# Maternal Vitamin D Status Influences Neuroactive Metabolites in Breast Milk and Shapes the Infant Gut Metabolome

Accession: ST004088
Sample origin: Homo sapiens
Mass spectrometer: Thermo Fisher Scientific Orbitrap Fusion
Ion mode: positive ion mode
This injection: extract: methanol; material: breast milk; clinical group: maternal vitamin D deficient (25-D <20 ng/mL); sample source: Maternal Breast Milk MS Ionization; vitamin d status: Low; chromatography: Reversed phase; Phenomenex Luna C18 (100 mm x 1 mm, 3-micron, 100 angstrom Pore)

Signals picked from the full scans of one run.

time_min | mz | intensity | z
21.53 | 189.127 | 1.3e4 | -
21.54 | 371.301 | 9.8e4 | 1
21.54 | 285.206 | 1.2e4 | -
21.55 | 229.086 | 9.4e4 | 1
21.55 | 354.285 | 2.3e4 | -
21.55 | 227.201 | 2.1e4 | -
21.56 | 201.127 | 1.4e4 | -
21.56 | 306.190 | 5.5e4 | -
21.60 | 371.344 | 1.8e4 | -
21.61 | 371.263 | 2.1e4 | -
21.61 | 305.691 | 1.8e4 | -
21.63 | 371.368 | 1.8e4 | -
21.65 | 372.303 | 2.1e4 | -
21.67 | 543.285 | 3.6e4 | -
21.67 | 218.165 | 1.3e4 | -
21.67 | 100.014 | 1.3e4 | -
21.68 | 300.202 | 2.3e4 | -
21.69 | 371.301 | 9.7e4 | -
21.69 | 253.180 | 4.3e4 | -
21.70 | 197.154 | 2.8e4 | -
21.70 | 610.363 | 2.0e4 | -
21.72 | 478.292 | 5.6e4 | 1
21.72 | 111.522 | 3.2e4 | -
21.74 | 371.272 | 1.2e4 | -
21.75 | 308.689 | 2.3e4 | -
21.76 | 520.339 | 1.6e4 | -
21.78 | 399.358 | 2.8e4 | -
21.79 | 256.146 | 1.8e4 | -
21.80 | 258.243 | 1.5e4 | -
21.80 | 371.288 | 1.4e4 | -
21.82 | 371.403 | 1.5e4 | -
21.83 | 371.401 | 1.3e4 | -
21.86 | 371.363 | 2.1e4 | -
21.86 | 176.954 | 1.8e4 | -
21.86 | 317.268 | 1.2e4 | -
21.86 | 195.993 | 3.1e4 | -
21.86 | 371.344 | 1.8e4 | -
21.86 | 293.154 | 1.3e4 | -
21.87 | 299.258 | 4.5e4 | 1
21.87 | 165.983 | 2.9e4 | -
